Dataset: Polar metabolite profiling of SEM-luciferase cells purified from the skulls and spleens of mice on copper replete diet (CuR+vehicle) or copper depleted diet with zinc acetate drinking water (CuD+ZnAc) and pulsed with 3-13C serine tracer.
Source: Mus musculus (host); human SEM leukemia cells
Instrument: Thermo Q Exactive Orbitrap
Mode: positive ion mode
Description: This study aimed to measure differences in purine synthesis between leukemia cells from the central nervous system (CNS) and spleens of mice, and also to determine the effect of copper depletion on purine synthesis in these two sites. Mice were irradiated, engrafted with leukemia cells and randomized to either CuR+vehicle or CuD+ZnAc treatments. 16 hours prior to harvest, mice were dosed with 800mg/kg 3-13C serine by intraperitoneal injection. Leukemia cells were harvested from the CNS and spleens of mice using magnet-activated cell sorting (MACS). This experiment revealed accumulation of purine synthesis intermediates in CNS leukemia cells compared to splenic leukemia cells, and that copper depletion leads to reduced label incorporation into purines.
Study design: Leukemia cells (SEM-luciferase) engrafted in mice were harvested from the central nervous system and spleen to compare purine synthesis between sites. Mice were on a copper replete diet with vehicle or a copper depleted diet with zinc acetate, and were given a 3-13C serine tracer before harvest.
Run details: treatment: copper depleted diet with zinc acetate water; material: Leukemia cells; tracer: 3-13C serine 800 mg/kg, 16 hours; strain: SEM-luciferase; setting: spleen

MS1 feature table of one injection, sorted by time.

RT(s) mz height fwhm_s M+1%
757 446.069 1.8e5 16 -
757 170.092 6.2e4 28 -
757 210.074 6.1e4 54 -
758 545.946 6.1e5 18 13
758 567.928 2.1e5 16 -
758 386.074 1.3e5 14 -
758 118.081 9.7e4 62 -
758 618.039 7.4e4 12 -
758 204.085 6.9e4 9 -
758 160.132 6.8e4 58 -
758 350.289 6.2e4 14 -
759 191.138 2.9e5 22 -
759 830.724 8.8e4 11 -
759 128.106 7.8e4 102 -
759 563.944 6.5e4 11 -
760 152.056 1.7e5 28 -
762 618.165 9.8e4 12 -
762 308.079 7.0e4 15 -
762 339.040 7.0e4 12 -
762 271.219 6.3e4 62 -
762 153.065 6.2e4 39 -
763 115.086 3.0e5 28 -
763 184.943 5.9e4 14 -
764 70.065 7.3e4 38 -
766 404.987 1.8e5 16 -
766 250.032 1.0e5 16 -
766 358.351 7.8e4 83 -
766 658.476 7.2e4 27 -
766 272.178 6.1e4 41 -
767 598.034 1.9e5 14 -
767 118.090 1.0e5 85 -
769 119.085 1.8e5 43 -
769 617.790 1.0e5 8 -
769 178.158 7.7e4 60 -
769 167.081 7.5e4 128 -
769 470.085 6.6e4 25 -
769 416.326 6.6e4 67 -
769 602.989 6.5e4 11 -
770 364.049 1.3e5 29 -
770 120.090 7.8e4 244 -
772 712.616 7.4e4 20 -
773 367.051 1.7e5 18 -
773 255.091 1.2e5 56 -
773 118.082 1.0e5 9 -
773 347.056 7.9e4 11 -
773 386.977 7.4e4 8 -
773 490.942 7.4e4 13 -
773 112.095 6.8e4 6 -
775 371.003 4.8e5 18 17
775 399.372 6.7e4 14 -
775 382.323 6.6e4 21 -
775 230.135 6.5e4 41 -
775 140.106 5.9e4 29 -
776 476.277 7.0e4 92 -
776 446.360 6.6e4 23 -
777 137.070 2.5e5 79 -
777 331.015 2.1e5 16 -
777 162.008 1.7e5 120 -
777 392.984 1.7e5 16 -
777 189.134 1.3e5 25 -
777 828.560 9.9e4 9 -
777 161.164 8.4e4 32 -
777 165.113 7.2e4 120 -
778 185.164 6.4e4 32 -
778 173.136 6.2e4 13 -
782 449.311 1.6e5 186 -
783 162.091 6.2e4 61 -
784 204.085 6.8e4 22 -
784 183.039 6.7e4 27 -
784 324.276 6.5e4 18 -
785 88.021 6.2e4 13 -
786 161.128 4.2e5 22 -
786 172.981 8.5e4 19 -
786 830.725 7.8e4 20 -
786 144.101 7.8e4 143 -
786 258.162 6.0e4 40 -
787 312.264 1.0e5 209 -
787 164.929 8.9e4 73 -
787 361.021 8.5e4 19 -
787 170.092 6.4e4 18 -
787 430.267 6.3e4 24 -
789 254.102 1.0e5 236 -
789 118.082 9.3e4 25 -
789 617.789 7.2e4 15 -
789 95.060 6.8e4 14 -
789 184.096 6.3e4 45 -
789 709.484 6.1e4 14 -
795 179.034 1.4e5 91 -
795 166.097 6.2e4 48 -
796 234.978 1.2e5 20 -
796 993.883 8.7e4 12 -
796 440.917 7.5e4 96 -
796 181.033 7.4e4 45 -
796 282.123 7.4e4 249 -
796 146.153 6.1e4 14 -
797 119.085 1.9e5 32 -
797 828.392 1.0e5 21 -
797 118.081 9.7e4 49 -
797 256.958 6.7e4 8 -
797 337.198 6.5e4 16 -
797 260.178 6.4e4 47 -
798 144.174 6.0e4 26 -
802 240.191 7.1e4 12 -
805 477.339 7.5e4 113 -
805 830.426 6.0e4 16 -
806 117.113 1.2e5 159 -
806 463.045 8.1e4 14 -
807 618.039 7.6e4 14 -
810 199.216 6.4e4 31 -
811 621.160 8.5e4 9 -
812 857.541 6.8e4 8 -
812 169.133 6.3e4 67 -
815 246.175 5.7e5 23 -
815 430.267 6.2e4 15 -
816 665.094 4.4e5 9 27
816 286.046 2.5e5 12 -
816 212.053 2.5e5 13 -
816 463.978 2.3e5 13 -
816 258.053 2.2e5 13 -
816 687.076 7.5e4 7 -
816 198.075 6.3e4 28 -
817 194.044 3.0e5 14 -
817 381.995 7.5e4 11 -
817 166.049 6.7e4 40 -
818 366.022 6.5e5 14 14
818 276.062 3.8e5 13 -
818 380.111 1.8e5 11 -
818 240.045 1.1e5 11 -
819 388.003 2.5e5 13 -
820 419.059 2.0e5 72 -
820 247.178 8.6e4 14 -
822 857.642 7.3e4 8 -
822 481.053 7.1e4 22 -
823 715.194 1.0e5 7 -
823 709.613 8.1e4 12 -
825 714.610 4.9e5 38 -
826 119.085 1.6e5 14 -
827 174.112 6.4e4 71 -
829 715.027 2.5e5 33 -
829 715.112 1.1e5 16 -
830 779.396 2.8e5 12 -
830 231.065 6.3e4 6 -
831 160.075 5.8e5 91 11
831 154.123 2.2e5 21 -
831 129.102 1.6e5 25 -
831 779.943 1.5e5 14 -
831 952.607 1.2e5 11 -
831 780.033 1.1e5 18 -
831 142.158 7.5e4 148 -
831 154.129 6.8e4 12 -
831 121.039 6.6e4 25 -
831 238.175 6.2e4 16 -
831 185.164 6.1e4 22 -
832 136.099 9.2e4 18 -
832 90.094 8.5e4 26 -
832 170.092 6.5e4 7 -
832 240.191 6.3e4 23 -
832 210.074 6.2e4 49 -
833 84.080 2.8e5 24 -
833 191.076 2.5e5 21 -
833 857.341 1.3e5 29 -
833 857.540 1.3e5 12 -
833 828.393 8.0e4 9 -
833 177.108 6.9e4 14 -
833 238.139 6.3e4 21 -
833 199.216 6.2e4 54 -
833 301.273 6.2e4 46 -
833 309.215 5.9e4 31 -
834 714.526 5.3e5 15 73
834 714.442 3.4e5 19 117
834 779.578 2.3e5 27 -
834 779.852 1.8e5 13 -
834 169.094 1.7e5 20 -
834 857.441 1.2e5 20 -
834 199.090 1.1e5 19 -
834 857.241 9.6e4 22 -
834 221.014 6.5e4 39 -
834 181.033 6.2e4 27 -
834 120.044 6.2e4 45 -
834 153.065 6.1e4 101 -
836 714.693 5.4e5 41 -
836 779.487 3.0e5 8 -
836 714.944 2.5e5 14 -
836 779.670 2.4e5 40 -
836 714.359 2.0e5 22 -
836 137.116 8.9e4 24 -
836 600.965 6.6e4 18 -
836 148.109 6.3e4 14 -
836 143.081 6.2e4 20 -
837 712.331 8.9e4 8 -
837 952.718 7.7e4 5 -
839 366.048 2.9e5 24 -
839 177.101 1.1e5 88 -
839 118.090 8.5e4 32 -
839 118.082 8.1e4 13 -
839 392.984 7.3e4 13 -
839 163.075 6.3e4 27 -
840 779.305 1.7e5 34 -
840 715.195 7.9e4 8 -
842 349.024 9.1e4 26 -
843 779.760 2.3e5 32 -
843 371.003 1.3e5 24 -
845 659.636 1.3e5 7 -
845 140.106 6.2e4 47 -
847 857.642 9.0e4 13 -
847 397.376 7.2e4 12 -
847 281.019 6.5e4 12 -
849 118.081 9.2e4 45 -
849 512.382 7.1e4 22 -
849 183.964 6.3e4 40 -
849 356.263 6.1e4 32 -
849 370.313 6.0e4 26 -
850 560.075 8.1e4 23 -
850 261.061 6.1e4 73 -
851 285.196 7.3e4 34 -
851 712.044 6.2e4 12 -
851 214.982 6.0e4 28 -
852 157.169 2.0e5 120 -
854 185.117 1.2e5 9 -
854 198.075 6.8e4 49 -
854 461.181 6.1e4 25 -
854 223.093 6.0e4 23 -
854 172.140 6.0e4 16 -
856 857.240 9.5e4 8 -
856 413.983 6.3e4 35 -
857 712.186 1.4e5 11 -
857 175.125 1.1e5 11 -
857 118.090 1.0e5 31 -
857 177.122 8.1e4 25 -
857 183.039 6.5e4 9 -
857 121.028 6.4e4 26 -
858 828.058 1.1e5 28 -
858 296.034 6.3e4 34 -
859 197.100 1.6e5 20 -
859 779.305 1.4e5 15 -
859 350.289 7.6e4 46 -
859 180.174 7.1e4 6 -
859 189.195 6.4e4 62 -
859 366.281 6.1e4 58 -
859 228.155 6.0e4 14 -
859 120.044 6.0e4 13 -
860 158.092 2.1e5 25 -
860 208.131 6.2e4 73 -
860 112.086 6.1e4 15 -
862 428.011 1.5e5 20 -
862 130.097 1.2e5 23 -
862 386.143 7.4e4 49 -
862 229.086 7.3e4 20 -
862 368.079 7.1e4 55 -
862 209.011 6.6e4 41 -
862 101.115 6.3e4 109 -
863 184.129 3.9e5 26 -
863 138.105 2.4e5 26 -
863 828.225 7.6e4 51 -
863 75.075 6.8e4 26 -
863 160.132 6.5e4 87 -
863 128.034 6.3e4 22 -
863 207.122 6.1e4 12 -
864 213.214 6.5e4 82 -
865 119.085 1.9e5 60 -
866 176.116 3.6e5 25 -
866 185.118 2.4e5 18 -
866 710.187 2.0e5 19 -
866 167.103 1.7e5 23 -
866 175.110 1.6e5 20 -
866 185.133 1.1e5 31 -
866 70.065 1.1e5 38 -
866 354.971 6.2e4 35 -
867 207.107 1.8e5 25 -
867 122.084 1.3e5 33 -
867 621.285 1.2e5 16 -
867 118.081 1.1e5 18 -
867 187.131 1.1e5 25 -
867 424.341 8.0e4 25 -
867 170.092 7.1e4 19 -
867 476.277 7.0e4 81 -
867 712.473 6.7e4 21 -
867 343.243 6.7e4 13 -
869 658.475 7.0e4 25 -
872 88.021 6.6e4 41 -
874 118.090 9.6e4 20 -
874 175.127 9.2e4 16 -
876 185.120 8.6e4 8 -
884 118.081 9.9e4 35 -
886 189.134 6.0e5 26 11
887 413.983 6.4e4 8 -
889 212.126 6.7e4 33 -
890 118.090 9.0e4 35 -
892 183.964 7.1e4 51 -
894 714.944 8.5e4 8 -
897 128.034 6.4e4 37 -
898 184.096 6.3e4 27 -
898 168.945 6.2e4 27 -
899 118.081 9.6e4 12 -
899 709.616 7.8e4 14 -
900 262.880 9.4e4 182 -
900 112.095 5.9e4 82 -
909 712.330 7.0e4 18 -
910 714.610 9.7e4 19 -
910 827.891 8.5e4 20 -
910 828.058 7.4e4 47 -
911 118.090 9.8e4 15 -
911 120.044 6.2e4 92 -
916 617.915 6.7e4 29 -
917 456.912 1.7e5 20 -
917 118.090 8.6e4 32 -
917 188.211 6.8e4 81 -
918 119.085 1.9e5 31 -
918 554.872 7.7e4 9 -
918 180.174 6.1e4 24 -
919 429.976 1.0e5 20 -
919 118.081 9.7e4 33 -
920 434.931 7.1e4 16 -
922 827.891 6.8e4 12 -
925 118.081 9.4e4 39 -
925 337.315 7.2e4 103 -
925 533.354 6.7e4 18 -
925 709.615 6.4e4 12 -
925 614.449 6.0e4 15 -
925 489.332 6.0e4 14 -
926 714.777 9.9e4 13 -
929 170.092 7.2e4 104 -
929 160.133 6.7e4 29 -
930 413.983 7.2e4 8 -
930 354.971 6.6e4 93 -
931 240.155 6.6e4 84 -
931 140.106 6.2e4 51 -
931 297.231 6.2e4 71 -
931 89.071 6.1e4 25 -
932 351.921 8.0e4 21 -
932 202.107 7.0e4 32 -
932 196.132 7.0e4 84 -
932 178.085 6.4e4 22 -
932 172.140 6.4e4 75 -
933 159.076 7.3e4 149 -
933 284.212 6.1e4 27 -
935 142.141 7.1e4 61 -
935 193.121 6.1e4 26 -
936 577.380 6.8e4 29 -
936 296.914 6.6e4 14 -
936 123.116 6.2e4 79 -
936 121.101 6.1e4 29 -
937 164.070 6.7e4 95 -
937 100.086 6.0e4 52 -
938 828.226 9.9e4 26 -
938 183.101 7.0e4 15 -
940 710.045 2.4e5 26 -
940 415.367 9.2e4 100 -
940 188.091 7.1e4 66 -
940 681.450 6.6e4 57 -
940 283.069 6.4e4 15 -
942 618.040 6.6e4 14 -
942 152.056 6.4e4 21 -
943 96.044 6.8e4 189 -
943 421.313 6.7e4 20 -
944 712.186 8.3e4 19 -
945 214.982 6.4e4 93 -
945 115.086 6.3e4 52 -
946 827.891 9.5e4 15 -
946 118.090 9.1e4 40 -
946 196.132 7.0e4 104 -
946 132.076 6.5e4 7 -
946 171.076 6.1e4 51 -
948 714.610 1.6e5 24 -
948 714.442 1.3e5 5 -
948 283.181 8.5e4 125 -
948 89.071 6.6e4 37 -
948 161.164 6.5e4 14 -
948 199.216 6.3e4 39 -
949 109.101 1.3e5 119 -
950 238.103 6.7e4 71 -
950 150.054 6.5e4 32 -
950 614.449 6.2e4 11 -
951 621.285 1.2e5 19 -
951 779.579 8.7e4 18 -
951 301.129 6.8e4 8 -
952 119.085 2.3e5 37 -
952 76.075 6.8e4 26 -
952 649.431 6.5e4 8 -
953 710.188 1.8e5 34 -
953 272.214 8.6e4 98 -
953 712.187 8.0e4 12 -
953 464.344 7.4e4 75 -
953 207.122 6.4e4 45 -
953 277.170 6.4e4 19 -
956 827.891 9.6e4 7 87
956 358.278 6.2e4 18 -
957 461.181 7.7e4 127 -
957 256.148 6.4e4 126 -
957 226.104 6.2e4 55 -
957 380.318 6.0e4 7 -
958 162.091 6.2e4 147 -
959 798.967 6.6e4 19 -
960 119.085 2.1e5 15 -
960 284.187 1.2e5 83 -
960 714.527 9.9e4 11 -
960 322.896 8.8e4 121 -
960 370.313 8.7e4 119 -
960 139.075 7.4e4 113 -
960 240.155 7.0e4 85 -
